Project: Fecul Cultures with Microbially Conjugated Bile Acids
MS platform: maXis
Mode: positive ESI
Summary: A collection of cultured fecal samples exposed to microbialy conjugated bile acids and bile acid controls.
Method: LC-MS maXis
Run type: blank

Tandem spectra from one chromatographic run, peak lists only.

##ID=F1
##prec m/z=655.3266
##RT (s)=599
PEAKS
123.040/100
137.055/95
209.077/54
237.109/52
329.157/46
181.081/45
325.160/41
223.090/39
253.103/38
341.153/38
255.118/38
313.160/37
385.183/34
383.167/34
$$$$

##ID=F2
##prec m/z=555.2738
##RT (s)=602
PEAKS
123.039/100
237.107/57
137.053/50
181.081/44
267.114/37
193.081/33
195.094/32
209.076/32
221.115/29
311.143/25
223.091/24
283.108/22
253.102/22
295.113/21
$$$$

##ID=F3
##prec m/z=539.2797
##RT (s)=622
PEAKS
282.275/100
283.282/24
181.080/19
281.290/18
123.044/11
295.117/11
211.087/11
193.074/10
137.061/10
235.094/9
109.099/9
209.075/9
251.120/8
309.125/8
$$$$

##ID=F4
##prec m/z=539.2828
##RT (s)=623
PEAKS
282.275/100
299.301/21
283.281/18
237.108/10
121.063/10
123.040/9
193.082/9
209.080/8
197.076/8
353.214/6
293.161/6
137.056/6
181.074/5
207.102/5
$$$$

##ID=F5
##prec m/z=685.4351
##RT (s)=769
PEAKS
685.433/100
181.085/22
123.039/11
253.103/10
195.099/9
267.115/8
197.075/8
255.113/8
427.237/7
311.120/7
341.160/7
329.153/7
253.138/7
683.352/7
$$$$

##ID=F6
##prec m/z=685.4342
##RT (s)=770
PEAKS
685.437/100
209.075/12
197.075/10
179.104/10
253.099/9
123.039/7
137.053/7
267.111/7
237.109/6
221.112/6
223.097/6
387.202/5
195.094/5
255.119/5
$$$$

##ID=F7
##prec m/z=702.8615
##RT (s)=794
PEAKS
226.949/100
158.962/35
294.935/24
563.499/19
430.916/18
362.924/13
184.069/11
564.494/7
498.911/6
119.008/6
176.131/6
185.076/5
218.915/5
90.975/5
$$$$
